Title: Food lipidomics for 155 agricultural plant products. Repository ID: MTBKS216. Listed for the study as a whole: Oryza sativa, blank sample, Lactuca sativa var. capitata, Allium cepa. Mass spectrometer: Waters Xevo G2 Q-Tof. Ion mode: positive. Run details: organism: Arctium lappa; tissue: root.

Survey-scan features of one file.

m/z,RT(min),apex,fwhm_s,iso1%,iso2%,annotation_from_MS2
740.524,3.48,1.1e4,4,52,12,
337.273,3.48,1.2e3,5,-,-,
419.317,3.49,1.1e3,3,40,-,
724.491,3.50,3.0e3,6,50,-,
954.616,3.51,5.6e4,4,58,18,
959.571,3.51,7.3e3,5,53,20,
613.479,3.51,3.1e3,6,31,-,
976.543,3.51,9.6e2,3,32,-,
834.532,3.52,5.5e3,4,36,-,
613.485,3.52,2.3e3,5,-,-,
850.544,3.53,5.9e3,4,56,-,
960.549,3.53,2.1e3,3,-,-,
996.651,3.53,1.1e3,2,-,-,
573.486,3.54,5.0e3,5,38,12,
833.521,3.54,5.0e3,5,-,-,
445.368,3.55,3.3e3,4,30,-,
876.557,3.57,4.4e3,4,41,11,
859.530,3.58,2.6e3,4,-,-,
877.551,3.58,1.7e3,5,-,-,
599.503,3.58,1.6e3,5,45,-,
778.538,3.60,1.7e5,7,52,-,PC 36:6; C44H76NO8P [M+H]+
836.602,3.60,1.8e3,6,-,-,
800.524,3.60,1.5e3,6,-,-,
736.491,3.62,1.4e4,4,48,13,PE 36:6; C41H70NO8P [M+H]+
762.529,3.63,2.9e3,7,32,-,
573.486,3.63,2.8e3,4,-,-,
745.501,3.63,1.6e3,6,-,-,
837.585,3.63,1.5e3,11,-,-,
740.522,3.65,8.0e3,8,47,-,
732.562,3.66,1.6e4,5,39,12,C40H77NO10 [M+H]+
766.536,3.66,4.7e3,8,-,-,
570.509,3.66,2.9e3,5,-,-,
724.496,3.66,1.0e3,7,-,-,
726.506,3.69,2.2e4,6,23,-,C40H73NO8P+
956.630,3.69,1.9e4,6,-,-,
767.537,3.69,5.5e3,9,-,-,
597.487,3.69,3.9e3,7,-,-,
709.481,3.69,3.4e3,7,-,-,
852.559,3.72,4.6e4,7,47,-,PI 34:2; C43H79O13P [M+NH4]+
575.502,3.72,3.3e4,7,40,-,
429.372,3.72,3.0e4,6,-,-,
754.535,3.72,3.8e3,12,-,-,
755.547,3.72,1.1e3,14,67,-,
1568.109,3.75,1.4e3,9,-,-,
615.489,3.75,9.6e2,9,-,-,
792.561,3.78,7.2e4,7,-,-,
794.569,3.78,1.1e4,9,-,-,
613.481,3.78,9.9e3,7,-,-,
780.749,3.78,1.2e3,5,-,-,
780.552,3.81,5.9e5,9,48,14,C44H78NO8P [M+H]+
738.506,3.81,8.9e4,7,48,13,PE 36:5; C41H72NO8P [M+H]+
1561.109,3.81,8.7e3,7,-,-,
764.544,3.81,7.4e3,6,41,-,
838.606,3.81,4.8e3,7,52,-,
1477.015,3.81,4.2e3,13,-,-,
747.520,3.81,3.4e3,12,-,-,
784.567,3.81,3.3e3,9,-,-,
1466.045,3.81,1.9e3,8,-,-,
427.376,3.81,1.6e3,7,-,-,
742.538,3.84,2.2e4,9,46,-,C41H77NO8P+
700.492,3.84,5.1e3,8,42,-,
730.527,3.84,2.6e3,10,-,-,
712.498,3.84,1.9e3,10,28,-,
591.491,3.84,1.0e3,9,58,-,
728.522,3.87,1.1e4,7,-,-,
768.556,3.87,9.5e3,6,59,7,
554.513,3.87,5.5e3,9,-,-,
1492.054,3.87,5.0e3,6,57,-,
599.503,3.87,3.0e3,8,-,-,
802.542,3.87,1.1e3,11,-,-,
716.568,3.91,3.1e4,8,45,9,C40H77NO9 [M+H]+
958.654,3.91,7.0e3,6,-,-,
430.368,3.93,1.1e3,10,-,-,
814.608,3.95,2.3e3,8,56,-,
1537.127,3.95,1.2e3,8,-,-,
756.554,3.97,3.0e5,8,48,14,PC 34:3; C42H78NO8P [M+H]+
714.508,3.97,6.4e4,6,44,14,PE 34:3; C39H72NO8P [M+H]+
1538.123,3.97,1.3e4,5,89,38,
794.578,3.97,1.0e4,6,55,-,
1512.109,3.97,5.0e3,4,70,42,
717.508,3.97,1.4e3,7,-,-,
782.570,4.00,6.3e5,9,48,14,
744.555,4.00,2.2e4,9,48,-,C41H79NO8P+
1564.141,4.00,1.2e4,7,83,-,
1497.084,4.00,7.5e3,6,-,-,
1455.038,4.00,3.4e3,9,-,-,
1567.159,4.00,2.3e3,6,-,-,
1428.012,4.00,1.7e3,5,-,-,
1527.112,4.00,1.1e3,7,-,-,
784.467,4.00,1.1e3,9,-,-,
740.523,4.03,1.3e5,8,49,-,PE 36:4; C41H74NO8P [M+H]+
704.523,4.03,1.2e4,8,42,-,
1522.095,4.03,1.1e4,8,94,-,
1480.052,4.03,8.4e3,6,75,-,
702.506,4.03,6.2e3,6,40,-,
575.502,4.03,4.7e3,8,35,-,
1469.066,4.03,4.4e3,8,108,79,
840.625,4.03,3.5e3,9,56,-,
687.493,4.03,2.7e3,9,-,-,
1444.063,4.03,1.3e3,6,-,-,
